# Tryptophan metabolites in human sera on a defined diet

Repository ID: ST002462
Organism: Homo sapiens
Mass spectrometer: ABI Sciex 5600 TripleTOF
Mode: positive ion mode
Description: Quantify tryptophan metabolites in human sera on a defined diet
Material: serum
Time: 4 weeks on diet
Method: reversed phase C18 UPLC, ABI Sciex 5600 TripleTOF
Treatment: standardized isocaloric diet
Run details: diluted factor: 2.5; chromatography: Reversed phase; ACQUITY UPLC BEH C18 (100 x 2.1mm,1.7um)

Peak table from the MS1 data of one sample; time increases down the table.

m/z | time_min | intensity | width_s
135.957 | 2.72 | 9.5e1 | 32
182.099 | 2.72 | 8.9e1 | 21
327.115 | 2.72 | 6.2e1 | 18
154.982 | 2.72 | 5.2e1 | 18
72.085 | 2.72 | 5.1e1 | 25
132.976 | 2.72 | 4.9e1 | 28
143.972 | 2.76 | 4.6e2 | 28
225.281 | 2.76 | 4.1e2 | 21
335.162 | 2.76 | 3.2e2 | 11
465.495 | 2.76 | 3.0e2 | 18
279.124 | 2.76 | 2.2e2 | 14
110.069 | 2.76 | 2.1e2 | 23
367.340 | 2.76 | 2.0e2 | 18
145.968 | 2.76 | 2.0e2 | 28
95.056 | 2.76 | 1.7e2 | 32
172.111 | 2.76 | 1.5e2 | 25
270.309 | 2.76 | 1.5e2 | 9
341.130 | 2.76 | 1.4e2 | 18
234.006 | 2.76 | 1.4e2 | 39
123.092 | 2.76 | 1.3e2 | 11
257.274 | 2.76 | 1.2e2 | 21
154.101 | 2.76 | 1.2e2 | 25
141.082 | 2.76 | 1.1e2 | 32
179.124 | 2.76 | 1.0e2 | 23
104.017 | 2.76 | 9.9e1 | 16
153.105 | 2.76 | 9.9e1 | 51
135.057 | 2.76 | 9.3e1 | 21
141.175 | 2.76 | 8.8e1 | 18
196.931 | 2.76 | 8.7e1 | 18
214.131 | 2.76 | 8.7e1 | 12
201.977 | 2.76 | 8.4e1 | 32
111.017 | 2.76 | 8.1e1 | 16
130.084 | 2.76 | 8.1e1 | 14
158.018 | 2.76 | 7.8e1 | 53
141.995 | 2.76 | 7.0e1 | 16
223.998 | 2.76 | 6.7e1 | 16
168.119 | 2.76 | 6.5e1 | 30
130.020 | 2.76 | 6.1e1 | 37
144.995 | 2.76 | 6.1e1 | 21
146.094 | 2.76 | 5.0e1 | 21
143.049 | 2.80 | 2.2e2 | 14
115.097 | 2.80 | 1.1e2 | 14
152.083 | 2.80 | 6.4e1 | 18
111.970 | 2.80 | 5.2e1 | 30
114.076 | 2.80 | 4.4e1 | 32
150.042 | 2.80 | 3.9e1 | 32
204.029 | 2.84 | 5.3e2 | 14
127.085 | 2.84 | 1.6e2 | 16
100.120 | 2.88 | 1.9e2 | 9
156.081 | 2.88 | 4.7e1 | 23
225.097 | 2.92 | 5.9e2 | 23
353.357 | 2.92 | 5.2e2 | 14
195.932 | 2.92 | 4.8e2 | 11
313.180 | 2.92 | 4.3e2 | 9
126.978 | 2.92 | 4.3e2 | 16
149.037 | 2.92 | 4.3e2 | 25
371.144 | 2.92 | 4.0e2 | 18
208.965 | 2.92 | 3.5e2 | 37
220.135 | 2.92 | 3.4e2 | 7
205.108 | 2.92 | 3.3e2 | 9
114.980 | 2.92 | 3.2e2 | 11
373.141 | 2.92 | 2.8e2 | 23
130.061 | 2.92 | 2.8e2 | 9
384.345 | 2.92 | 2.7e2 | 11
99.977 | 2.92 | 2.7e2 | 46
226.100 | 2.92 | 2.6e2 | 14
155.093 | 2.92 | 2.6e2 | 12
369.391 | 2.92 | 2.5e2 | 18
157.982 | 2.92 | 2.4e2 | 9
158.133 | 2.92 | 2.4e2 | 11
161.027 | 2.92 | 2.4e2 | 16
202.970 | 2.92 | 2.3e2 | 9
372.144 | 2.92 | 2.2e2 | 23
235.196 | 2.92 | 2.0e2 | 23
100.965 | 2.92 | 1.9e2 | 9
392.331 | 2.92 | 1.8e2 | 11
99.052 | 2.92 | 1.8e2 | 23
122.107 | 2.92 | 1.8e2 | 21
159.128 | 2.92 | 1.5e2 | 16
101.972 | 2.92 | 1.4e2 | 39
142.979 | 2.92 | 1.3e2 | 23
200.095 | 2.92 | 1.3e2 | 18
186.132 | 2.92 | 1.3e2 | 18
180.083 | 2.92 | 1.2e2 | 23
115.951 | 2.92 | 1.2e2 | 7
139.124 | 2.92 | 1.1e2 | 30
102.063 | 2.92 | 1.1e2 | 16
83.946 | 2.92 | 8.5e1 | 12
82.020 | 2.92 | 8.4e1 | 30
176.111 | 2.92 | 7.7e1 | 18
140.084 | 2.92 | 6.2e1 | 124
119.099 | 2.92 | 5.1e1 | 14
73.950 | 2.95 | 1.1e2 | 41
194.136 | 2.99 | 3.4e2 | 12
236.964 | 2.99 | 3.3e2 | 28
98.991 | 2.99 | 3.3e2 | 9
187.076 | 2.99 | 2.5e2 | 30
354.360 | 2.99 | 2.1e2 | 14
196.114 | 2.99 | 2.0e2 | 16
169.114 | 2.99 | 1.7e2 | 16
109.074 | 2.99 | 1.7e2 | 23
83.065 | 2.99 | 1.6e2 | 18
111.125 | 2.99 | 1.6e2 | 16
243.906 | 2.99 | 1.6e2 | 9
258.914 | 2.99 | 1.4e2 | 18
113.117 | 2.99 | 1.4e2 | 69
110.018 | 2.99 | 1.3e2 | 9
223.088 | 2.99 | 1.2e2 | 30
113.140 | 2.99 | 1.2e2 | 32
118.951 | 2.99 | 9.7e1 | 18
172.994 | 2.99 | 6.7e1 | 23
91.060 | 3.03 | 4.8e2 | 9
130.171 | 3.03 | 2.7e2 | 16
113.069 | 3.03 | 2.5e2 | 14
191.954 | 3.03 | 7.6e1 | 23
185.097 | 3.07 | 2.0e2 | 14
56.015 | 3.07 | 5.6e1 | 28
135.092 | 3.07 | 4.9e1 | 14
217.126 | 3.11 | 4.0e2 | 23
200.148 | 3.11 | 2.1e2 | 7
166.101 | 3.15 | 2.8e2 | 11
213.143 | 3.15 | 1.2e2 | 21
170.131 | 3.15 | 9.8e1 | 23
165.109 | 3.15 | 9.0e1 | 21
211.127 | 3.15 | 7.8e1 | 21
85.948 | 3.15 | 4.2e1 | 14
159.063 | 3.18 | 6.3e2 | 7
149.074 | 3.18 | 2.8e2 | 23
167.087 | 3.18 | 2.7e2 | 23
142.100 | 3.18 | 1.9e2 | 16
121.075 | 3.18 | 1.8e2 | 14
274.042 | 3.18 | 1.4e2 | 16
87.051 | 3.18 | 4.8e1 | 14
163.956 | 3.18 | 4.7e1 | 23
68.999 | 3.18 | 4.5e1 | 28
75.049 | 3.18 | 4.0e1 | 28
127.087 | 3.22 | 4.4e2 | 14
173.095 | 3.22 | 2.7e2 | 14
202.128 | 3.22 | 2.7e2 | 14
144.116 | 3.22 | 2.6e2 | 11
111.089 | 3.22 | 2.3e2 | 14
156.116 | 3.22 | 1.4e2 | 46
128.082 | 3.22 | 1.2e2 | 23
223.085 | 3.22 | 1.1e2 | 25
139.016 | 3.22 | 9.6e1 | 14
161.109 | 3.22 | 7.3e1 | 34
197.148 | 3.26 | 4.6e2 | 14
81.075 | 3.26 | 1.4e2 | 16
218.124 | 3.26 | 9.0e1 | 28
154.981 | 3.26 | 6.1e1 | 32
79.060 | 3.26 | 4.8e1 | 25
178.140 | 3.26 | 4.3e1 | 28
84.086 | 3.26 | 3.3e1 | 18
121.112 | 3.30 | 9.8e1 | 16
61.043 | 3.34 | 4.0e2 | 44
139.088 | 3.34 | 2.2e2 | 14
53.017 | 3.34 | 2.1e2 | 51
97.072 | 3.34 | 1.6e2 | 21
100.083 | 3.38 | 2.9e2 | 14
341.133 | 3.38 | 2.4e2 | 28
115.061 | 3.38 | 1.4e2 | 14
99.957 | 3.38 | 6.5e1 | 23
210.945 | 3.41 | 5.5e2 | 18
101.068 | 3.41 | 5.1e2 | 16
129.081 | 3.41 | 3.7e2 | 21
111.053 | 3.41 | 3.1e2 | 23
83.055 | 3.41 | 2.3e2 | 16
235.193 | 3.41 | 2.2e2 | 18
465.495 | 3.41 | 2.1e2 | 30
158.097 | 3.41 | 1.7e2 | 41
129.065 | 3.41 | 1.5e2 | 16
170.098 | 3.41 | 1.3e2 | 16
152.081 | 3.41 | 9.2e1 | 23
271.292 | 3.41 | 9.0e1 | 32
219.127 | 3.41 | 7.7e1 | 37
372.142 | 3.41 | 7.5e1 | 23
74.065 | 3.41 | 7.4e1 | 103
168.118 | 3.41 | 7.0e1 | 23
163.126 | 3.41 | 6.1e1 | 18
100.120 | 3.41 | 3.0e1 | 21
177.965 | 3.45 | 6.1e2 | 9
115.973 | 3.45 | 5.7e2 | 41
128.962 | 3.45 | 4.9e2 | 39
149.037 | 3.45 | 3.6e2 | 21
205.108 | 3.45 | 3.5e2 | 9
193.939 | 3.45 | 3.2e2 | 7
270.919 | 3.45 | 3.1e2 | 7
351.341 | 3.45 | 3.0e2 | 11
141.082 | 3.45 | 2.6e2 | 9
355.149 | 3.45 | 2.6e2 | 18
136.934 | 3.45 | 2.5e2 | 9
98.992 | 3.45 | 2.4e2 | 23
107.959 | 3.45 | 2.3e2 | 16
118.131 | 3.45 | 2.2e2 | 9
384.346 | 3.45 | 2.1e2 | 14
234.117 | 3.45 | 1.9e2 | 14
128.982 | 3.45 | 1.8e2 | 53
108.088 | 3.45 | 1.8e2 | 9
279.189 | 3.45 | 1.8e2 | 9
122.974 | 3.45 | 1.8e2 | 14
